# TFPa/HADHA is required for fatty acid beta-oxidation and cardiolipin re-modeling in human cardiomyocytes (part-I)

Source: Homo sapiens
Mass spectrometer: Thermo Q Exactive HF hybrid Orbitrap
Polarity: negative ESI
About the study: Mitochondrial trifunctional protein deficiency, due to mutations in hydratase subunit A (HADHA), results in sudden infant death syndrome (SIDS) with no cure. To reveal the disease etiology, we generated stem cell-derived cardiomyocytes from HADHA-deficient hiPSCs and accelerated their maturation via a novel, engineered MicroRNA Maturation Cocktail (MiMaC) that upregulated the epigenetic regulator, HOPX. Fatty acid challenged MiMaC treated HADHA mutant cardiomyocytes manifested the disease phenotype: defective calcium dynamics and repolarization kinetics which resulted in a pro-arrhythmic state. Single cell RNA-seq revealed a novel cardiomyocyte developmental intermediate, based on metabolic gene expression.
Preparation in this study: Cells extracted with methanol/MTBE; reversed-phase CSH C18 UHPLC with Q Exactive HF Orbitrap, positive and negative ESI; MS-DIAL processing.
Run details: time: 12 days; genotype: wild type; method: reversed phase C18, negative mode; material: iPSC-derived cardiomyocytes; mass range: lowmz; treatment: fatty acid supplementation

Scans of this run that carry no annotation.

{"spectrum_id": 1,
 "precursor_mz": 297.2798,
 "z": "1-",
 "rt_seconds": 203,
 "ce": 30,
 "ms2": [
  {"mz": 297.2797, "abundance": 999},
  {"mz": 92.9267, "abundance": 17}
]}

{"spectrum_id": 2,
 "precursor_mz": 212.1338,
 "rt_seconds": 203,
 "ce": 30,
 "ms2": [
  {"mz": 156.0114, "abundance": 216},
  {"mz": 148.1122, "abundance": 999},
  {"mz": 146.0965, "abundance": 470},
  {"mz": 141.0004, "abundance": 311},
  {"mz": 136.0425, "abundance": 209},
  {"mz": 134.0269, "abundance": 56},
  {"mz": 92.0493, "abundance": 315}
]}

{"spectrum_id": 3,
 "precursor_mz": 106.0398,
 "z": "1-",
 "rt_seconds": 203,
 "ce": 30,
 "ms2": [
  {"mz": 106.0398, "abundance": 999},
  {"mz": 90.0082, "abundance": 35}
]}

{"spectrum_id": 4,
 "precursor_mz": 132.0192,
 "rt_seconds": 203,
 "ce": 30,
 "ms2": [
  {"mz": 91.0292, "abundance": 955},
  {"mz": 77.0134, "abundance": 999},
  {"mz": 71.9819, "abundance": 261}
]}

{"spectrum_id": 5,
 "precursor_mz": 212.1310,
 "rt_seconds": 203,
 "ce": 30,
 "ms2": [
  {"mz": 156.0115, "abundance": 224},
  {"mz": 148.1121, "abundance": 999},
  {"mz": 146.0964, "abundance": 460},
  {"mz": 141.0003, "abundance": 302},
  {"mz": 136.0426, "abundance": 175},
  {"mz": 134.0269, "abundance": 56},
  {"mz": 92.0493, "abundance": 275}
]}

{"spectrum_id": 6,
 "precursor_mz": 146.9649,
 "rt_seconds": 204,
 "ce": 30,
 "ms2": [
  {"mz": 94.3917, "abundance": 999}
]}

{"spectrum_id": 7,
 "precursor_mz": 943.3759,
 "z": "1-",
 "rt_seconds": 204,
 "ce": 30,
 "ms2": [
  {"mz": 943.3755, "abundance": 999},
  {"mz": 581.4830, "abundance": 46},
  {"mz": 385.4669, "abundance": 35},
  {"mz": 156.1680, "abundance": 34},
  {"mz": 78.9579, "abundance": 82}
]}

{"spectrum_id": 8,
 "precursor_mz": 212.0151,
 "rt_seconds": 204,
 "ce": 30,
 "ms2": [
  {"mz": 156.0113, "abundance": 164},
  {"mz": 148.1121, "abundance": 999},
  {"mz": 146.0964, "abundance": 404},
  {"mz": 141.0004, "abundance": 282},
  {"mz": 136.0426, "abundance": 171},
  {"mz": 92.0493, "abundance": 298}
]}

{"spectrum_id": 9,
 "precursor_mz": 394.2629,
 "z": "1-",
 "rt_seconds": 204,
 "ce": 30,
 "ms2": [
  {"mz": 354.0851, "abundance": 603},
  {"mz": 220.6965, "abundance": 999},
  {"mz": 147.1596, "abundance": 524},
  {"mz": 108.7707, "abundance": 579},
  {"mz": 104.2856, "abundance": 533}
]}

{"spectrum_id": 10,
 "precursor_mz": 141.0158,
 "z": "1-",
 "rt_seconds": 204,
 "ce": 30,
 "ms2": [
  {"mz": 141.0191, "abundance": 999},
  {"mz": 111.5528, "abundance": 563},
  {"mz": 103.7491, "abundance": 510},
  {"mz": 86.0548, "abundance": 531},
  {"mz": 80.6073, "abundance": 477}
]}

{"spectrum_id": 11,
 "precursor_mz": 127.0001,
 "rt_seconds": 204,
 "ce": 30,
 "ms2": [
  {"mz": 86.8783, "abundance": 959},
  {"mz": 73.4341, "abundance": 999}
]}

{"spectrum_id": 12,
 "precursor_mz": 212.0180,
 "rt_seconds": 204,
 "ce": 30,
 "ms2": [
  {"mz": 156.0117, "abundance": 192},
  {"mz": 148.1122, "abundance": 999},
  {"mz": 146.0965, "abundance": 411},
  {"mz": 141.0005, "abundance": 251},
  {"mz": 136.0427, "abundance": 208},
  {"mz": 92.0493, "abundance": 296}
]}

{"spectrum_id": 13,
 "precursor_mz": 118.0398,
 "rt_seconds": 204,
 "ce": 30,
 "ms2": [
  {"mz": 118.0400, "abundance": 999},
  {"mz": 114.1343, "abundance": 79},
  {"mz": 100.9247, "abundance": 371},
  {"mz": 91.0288, "abundance": 577}
]}

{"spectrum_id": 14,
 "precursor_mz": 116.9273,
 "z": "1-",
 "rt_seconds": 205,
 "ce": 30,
 "ms2": [
  {"mz": 116.9271, "abundance": 999},
  {"mz": 99.9246, "abundance": 217},
  {"mz": 90.0083, "abundance": 30},
  {"mz": 89.0132, "abundance": 6}
]}

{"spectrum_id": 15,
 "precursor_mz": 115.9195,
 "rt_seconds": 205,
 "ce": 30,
 "ms2": [
  {"mz": 115.9197, "abundance": 999},
  {"mz": 99.9244, "abundance": 195},
  {"mz": 89.0130, "abundance": 365}
]}

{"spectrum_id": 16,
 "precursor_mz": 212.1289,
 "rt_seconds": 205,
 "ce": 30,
 "ms2": [
  {"mz": 156.0115, "abundance": 220},
  {"mz": 148.1122, "abundance": 999},
  {"mz": 146.0964, "abundance": 450},
  {"mz": 141.0005, "abundance": 272},
  {"mz": 136.0427, "abundance": 223},
  {"mz": 92.0493, "abundance": 285}
]}

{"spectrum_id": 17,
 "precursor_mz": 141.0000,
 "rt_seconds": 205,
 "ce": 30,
 "ms2": [
  {"mz": 105.2703, "abundance": 812},
  {"mz": 82.6032, "abundance": 951},
  {"mz": 75.1206, "abundance": 999}
]}

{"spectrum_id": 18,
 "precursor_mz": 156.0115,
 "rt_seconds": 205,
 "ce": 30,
 "ms2": [
  {"mz": 156.0116, "abundance": 999},
  {"mz": 129.0448, "abundance": 23},
  {"mz": 92.0493, "abundance": 370},
  {"mz": 82.8691, "abundance": 10},
  {"mz": 79.9796, "abundance": 17},
  {"mz": 78.9722, "abundance": 17}
]}

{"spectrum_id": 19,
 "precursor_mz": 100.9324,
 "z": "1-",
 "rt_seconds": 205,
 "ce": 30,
 "ms2": [
  {"mz": 100.9324, "abundance": 999},
  {"mz": 99.9246, "abundance": 681}
]}

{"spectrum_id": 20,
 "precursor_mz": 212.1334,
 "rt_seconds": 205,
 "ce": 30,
 "ms2": [
  {"mz": 156.0114, "abundance": 216},
  {"mz": 148.1121, "abundance": 999},
  {"mz": 146.0965, "abundance": 482},
  {"mz": 141.0004, "abundance": 332},
  {"mz": 136.0427, "abundance": 223},
  {"mz": 134.0270, "abundance": 55},
  {"mz": 92.0493, "abundance": 297}
]}

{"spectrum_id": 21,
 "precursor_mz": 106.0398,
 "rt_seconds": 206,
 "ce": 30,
 "ms2": [
  {"mz": 106.0399, "abundance": 999},
  {"mz": 77.8693, "abundance": 25}
]}

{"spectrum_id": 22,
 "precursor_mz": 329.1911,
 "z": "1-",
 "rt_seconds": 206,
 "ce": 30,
 "ms2": [
  {"mz": 329.1913, "abundance": 999},
  {"mz": 314.1674, "abundance": 64},
  {"mz": 313.1594, "abundance": 20},
  {"mz": 296.9050, "abundance": 12},
  {"mz": 247.0156, "abundance": 17},
  {"mz": 246.9817, "abundance": 59},
  {"mz": 246.8975, "abundance": 14},
  {"mz": 204.9701, "abundance": 50},
  {"mz": 188.9385, "abundance": 13},
  {"mz": 141.0162, "abundance": 59}
]}

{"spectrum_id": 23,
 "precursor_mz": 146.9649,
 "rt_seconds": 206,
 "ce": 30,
 "ms2": [
  {"mz": 101.5387, "abundance": 999},
  {"mz": 93.3812, "abundance": 931}
]}

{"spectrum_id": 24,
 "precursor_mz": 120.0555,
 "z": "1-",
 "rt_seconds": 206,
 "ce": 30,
 "ms2": [
  {"mz": 120.0554, "abundance": 999},
  {"mz": 106.5628, "abundance": 51}
]}

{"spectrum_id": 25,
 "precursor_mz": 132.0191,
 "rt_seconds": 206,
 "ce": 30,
 "ms2": [
  {"mz": 91.0286, "abundance": 999},
  {"mz": 77.0131, "abundance": 515},
  {"mz": 73.9823, "abundance": 245}
]}

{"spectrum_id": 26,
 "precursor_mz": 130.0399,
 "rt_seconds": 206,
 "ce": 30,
 "ms2": [
  {"mz": 130.0400, "abundance": 999},
  {"mz": 95.9960, "abundance": 100},
  {"mz": 89.0132, "abundance": 230},
  {"mz": 73.9693, "abundance": 85}
]}

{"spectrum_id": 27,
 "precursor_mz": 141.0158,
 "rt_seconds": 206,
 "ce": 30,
 "ms2": [
  {"mz": 141.0194, "abundance": 999},
  {"mz": 114.9771, "abundance": 433},
  {"mz": 114.9347, "abundance": 430}
]}

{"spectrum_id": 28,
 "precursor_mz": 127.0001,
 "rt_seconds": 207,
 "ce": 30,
 "ms2": [
  {"mz": 117.6132, "abundance": 799},
  {"mz": 76.9524, "abundance": 999},
  {"mz": 73.9472, "abundance": 808}
]}

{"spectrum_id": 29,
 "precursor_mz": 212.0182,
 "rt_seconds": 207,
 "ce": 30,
 "ms2": [
  {"mz": 156.0115, "abundance": 220},
  {"mz": 148.1122, "abundance": 999},
  {"mz": 146.0966, "abundance": 500},
  {"mz": 141.0004, "abundance": 322},
  {"mz": 136.0426, "abundance": 214},
  {"mz": 134.0269, "abundance": 51},
  {"mz": 92.0493, "abundance": 327}
]}

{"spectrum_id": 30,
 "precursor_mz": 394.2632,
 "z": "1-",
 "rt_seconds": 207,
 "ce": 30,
 "ms2": [
  {"mz": 277.7774, "abundance": 524},
  {"mz": 220.7030, "abundance": 999},
  {"mz": 190.6106, "abundance": 515},
  {"mz": 131.8500, "abundance": 550},
  {"mz": 85.3240, "abundance": 555}
]}

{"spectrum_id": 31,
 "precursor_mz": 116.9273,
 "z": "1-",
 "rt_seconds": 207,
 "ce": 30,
 "ms2": [
  {"mz": 116.9272, "abundance": 999},
  {"mz": 99.9246, "abundance": 214},
  {"mz": 90.0081, "abundance": 21}
]}

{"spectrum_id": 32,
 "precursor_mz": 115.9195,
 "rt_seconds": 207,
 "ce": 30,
 "ms2": [
  {"mz": 115.9195, "abundance": 999},
  {"mz": 99.9244, "abundance": 253},
  {"mz": 89.0130, "abundance": 397}
]}

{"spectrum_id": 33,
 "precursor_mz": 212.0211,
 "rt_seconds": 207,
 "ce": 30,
 "ms2": [
  {"mz": 156.0116, "abundance": 185},
  {"mz": 148.1122, "abundance": 999},
  {"mz": 146.0965, "abundance": 420},
  {"mz": 141.0004, "abundance": 287},
  {"mz": 136.0426, "abundance": 202},
  {"mz": 134.0270, "abundance": 53},
  {"mz": 92.0494, "abundance": 269}
]}

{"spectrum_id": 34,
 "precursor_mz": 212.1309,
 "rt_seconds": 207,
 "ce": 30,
 "ms2": [
  {"mz": 156.0117, "abundance": 192},
  {"mz": 148.1122, "abundance": 999},
  {"mz": 146.0966, "abundance": 460},
  {"mz": 141.0005, "abundance": 261},
  {"mz": 136.0427, "abundance": 239},
  {"mz": 134.0272, "abundance": 51},
  {"mz": 92.0493, "abundance": 309}
]}

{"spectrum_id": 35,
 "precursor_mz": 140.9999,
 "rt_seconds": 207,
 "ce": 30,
 "ms2": [
  {"mz": 126.8096, "abundance": 871},
  {"mz": 124.4381, "abundance": 834},
  {"mz": 109.6729, "abundance": 929},
  {"mz": 104.6530, "abundance": 999},
  {"mz": 76.1675, "abundance": 864},
  {"mz": 71.5832, "abundance": 890}
]}

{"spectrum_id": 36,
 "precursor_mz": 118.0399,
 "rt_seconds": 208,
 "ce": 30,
 "ms2": [
  {"mz": 118.0400, "abundance": 999},
  {"mz": 100.9248, "abundance": 362},
  {"mz": 91.0289, "abundance": 227},
  {"mz": 72.9930, "abundance": 106}
]}

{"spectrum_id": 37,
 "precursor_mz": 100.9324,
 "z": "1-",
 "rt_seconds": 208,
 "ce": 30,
 "ms2": [
  {"mz": 100.9324, "abundance": 999},
  {"mz": 71.9613, "abundance": 6}
]}

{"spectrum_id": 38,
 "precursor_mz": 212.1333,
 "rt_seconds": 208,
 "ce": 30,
 "ms2": [
  {"mz": 156.0114, "abundance": 201},
  {"mz": 148.1122, "abundance": 999},
  {"mz": 146.0966, "abundance": 458},
  {"mz": 141.0004, "abundance": 346},
  {"mz": 136.0426, "abundance": 199},
  {"mz": 134.0270, "abundance": 69},
  {"mz": 92.0493, "abundance": 333}
]}

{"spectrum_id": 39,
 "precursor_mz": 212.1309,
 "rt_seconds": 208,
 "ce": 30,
 "ms2": [
  {"mz": 156.0115, "abundance": 191},
  {"mz": 148.1121, "abundance": 999},
  {"mz": 146.0964, "abundance": 490},
  {"mz": 141.0005, "abundance": 320},
  {"mz": 136.0424, "abundance": 264},
  {"mz": 92.0493, "abundance": 307}
]}

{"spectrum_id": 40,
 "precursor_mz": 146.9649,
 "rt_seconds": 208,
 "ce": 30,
 "ms2": [
  {"mz": 123.6725, "abundance": 999}
]}

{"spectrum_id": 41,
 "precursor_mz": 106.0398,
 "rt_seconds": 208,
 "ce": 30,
 "ms2": [
  {"mz": 106.0399, "abundance": 999},
  {"mz": 97.9995, "abundance": 29},
  {"mz": 79.6268, "abundance": 31}
]}

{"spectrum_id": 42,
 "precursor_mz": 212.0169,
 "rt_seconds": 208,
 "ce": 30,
 "ms2": [
  {"mz": 212.0140, "abundance": 67},
  {"mz": 156.0115, "abundance": 196},
  {"mz": 148.1121, "abundance": 999},
  {"mz": 146.0966, "abundance": 429},
  {"mz": 141.0006, "abundance": 308},
  {"mz": 136.0425, "abundance": 196},
  {"mz": 92.0494, "abundance": 306}
]}

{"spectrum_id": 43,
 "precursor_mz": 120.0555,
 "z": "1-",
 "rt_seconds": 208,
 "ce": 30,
 "ms2": [
  {"mz": 120.0556, "abundance": 999},
  {"mz": 102.4123, "abundance": 50},
  {"mz": 91.4758, "abundance": 52},
  {"mz": 74.2509, "abundance": 53},
  {"mz": 72.7390, "abundance": 51},
  {"mz": 71.3890, "abundance": 67}
]}

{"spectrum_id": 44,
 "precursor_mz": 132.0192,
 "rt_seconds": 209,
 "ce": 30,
 "ms2": [
  {"mz": 107.0577, "abundance": 467},
  {"mz": 91.0289, "abundance": 901},
  {"mz": 77.0132, "abundance": 999}
]}

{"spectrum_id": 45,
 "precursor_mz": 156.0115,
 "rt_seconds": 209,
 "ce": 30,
 "ms2": [
  {"mz": 156.0115, "abundance": 999},
  {"mz": 129.0447, "abundance": 17},
  {"mz": 101.0134, "abundance": 11},
  {"mz": 93.1137, "abundance": 10},
  {"mz": 92.0493, "abundance": 371},
  {"mz": 79.9799, "abundance": 15},
  {"mz": 78.9719, "abundance": 17}
]}

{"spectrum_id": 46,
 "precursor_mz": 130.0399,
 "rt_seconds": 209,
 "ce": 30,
 "ms2": [
  {"mz": 130.0402, "abundance": 999},
  {"mz": 98.8839, "abundance": 104},
  {"mz": 89.0134, "abundance": 409}
]}

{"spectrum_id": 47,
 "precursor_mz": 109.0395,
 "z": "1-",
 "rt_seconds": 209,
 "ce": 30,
 "ms2": [
  {"mz": 109.0397, "abundance": 999},
  {"mz": 100.9056, "abundance": 134},
  {"mz": 82.0285, "abundance": 305}
]}

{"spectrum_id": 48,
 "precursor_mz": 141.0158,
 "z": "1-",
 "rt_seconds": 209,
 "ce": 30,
 "ms2": [
  {"mz": 141.0192, "abundance": 999},
  {"mz": 114.9186, "abundance": 320},
  {"mz": 114.0091, "abundance": 324},
  {"mz": 78.8942, "abundance": 277}
]}

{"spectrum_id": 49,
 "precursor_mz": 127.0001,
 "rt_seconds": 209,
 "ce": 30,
 "ms2": [
  {"mz": 72.1949, "abundance": 999}
]}

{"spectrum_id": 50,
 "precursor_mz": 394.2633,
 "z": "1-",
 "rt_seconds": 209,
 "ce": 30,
 "ms2": [
  {"mz": 340.1027, "abundance": 675},
  {"mz": 304.2355, "abundance": 999},
  {"mz": 185.9096, "abundance": 672}
]}

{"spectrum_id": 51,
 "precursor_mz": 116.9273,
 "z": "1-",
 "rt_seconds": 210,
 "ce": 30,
 "ms2": [
  {"mz": 116.9272, "abundance": 999},
  {"mz": 99.9246, "abundance": 228},
  {"mz": 90.0083, "abundance": 23}
]}

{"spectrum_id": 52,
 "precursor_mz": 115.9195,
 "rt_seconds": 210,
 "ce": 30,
 "ms2": [
  {"mz": 115.9196, "abundance": 999},
  {"mz": 99.9243, "abundance": 235},
  {"mz": 97.9316, "abundance": 62},
  {"mz": 97.0686, "abundance": 55},
  {"mz": 89.0133, "abundance": 305}
]}

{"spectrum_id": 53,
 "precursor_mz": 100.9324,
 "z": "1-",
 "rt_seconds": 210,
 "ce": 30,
 "ms2": [
  {"mz": 100.9324, "abundance": 999},
  {"mz": 99.9246, "abundance": 759}
]}

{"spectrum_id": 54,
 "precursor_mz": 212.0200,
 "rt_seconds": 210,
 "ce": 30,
 "ms2": [
  {"mz": 156.0117, "abundance": 209},
  {"mz": 148.1122, "abundance": 999},
  {"mz": 146.0965, "abundance": 444},
  {"mz": 141.0002, "abundance": 290},
  {"mz": 136.0428, "abundance": 217},
  {"mz": 134.0269, "abundance": 61},
  {"mz": 92.0493, "abundance": 273}
]}

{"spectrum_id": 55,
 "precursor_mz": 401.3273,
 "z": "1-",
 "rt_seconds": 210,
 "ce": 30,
 "ms2": [
  {"mz": 348.7861, "abundance": 564},
  {"mz": 243.7078, "abundance": 711},
  {"mz": 231.5143, "abundance": 503},
  {"mz": 220.7161, "abundance": 999},
  {"mz": 174.4273, "abundance": 588},
  {"mz": 171.8607, "abundance": 619},
  {"mz": 150.2042, "abundance": 553},
  {"mz": 126.1896, "abundance": 518},
  {"mz": 117.2007, "abundance": 565},
  {"mz": 80.2870, "abundance": 664}
]}

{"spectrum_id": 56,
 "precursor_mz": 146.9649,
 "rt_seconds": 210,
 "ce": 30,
 "ms2": [
  {"mz": 139.5359, "abundance": 782},
  {"mz": 136.9911, "abundance": 821},
  {"mz": 123.2287, "abundance": 886},
  {"mz": 81.3866, "abundance": 897},
  {"mz": 78.3198, "abundance": 798},
  {"mz": 70.1870, "abundance": 999}
]}

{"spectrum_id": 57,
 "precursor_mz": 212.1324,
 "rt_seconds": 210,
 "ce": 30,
 "ms2": [
  {"mz": 156.0113, "abundance": 198},
  {"mz": 148.1122, "abundance": 999},
  {"mz": 146.0965, "abundance": 427},
  {"mz": 141.0004, "abundance": 302},
  {"mz": 136.0427, "abundance": 219},
  {"mz": 92.0493, "abundance": 303}
]}

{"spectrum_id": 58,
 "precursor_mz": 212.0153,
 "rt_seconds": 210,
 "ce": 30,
 "ms2": [
  {"mz": 212.0137, "abundance": 75},
  {"mz": 156.0115, "abundance": 193},
  {"mz": 148.1121, "abundance": 999},
  {"mz": 146.0965, "abundance": 444},
  {"mz": 141.0004, "abundance": 274},
  {"mz": 136.0427, "abundance": 258},
  {"mz": 134.0272, "abundance": 57},
  {"mz": 92.0493, "abundance": 282}
]}

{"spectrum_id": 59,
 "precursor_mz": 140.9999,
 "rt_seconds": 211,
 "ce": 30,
 "ms2": [
  {"mz": 141.0451, "abundance": 872},
  {"mz": 141.0194, "abundance": 999}
]}

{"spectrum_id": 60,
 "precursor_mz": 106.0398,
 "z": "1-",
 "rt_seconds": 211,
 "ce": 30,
 "ms2": [
  {"mz": 106.0399, "abundance": 999},
  {"mz": 80.3794, "abundance": 29}
]}
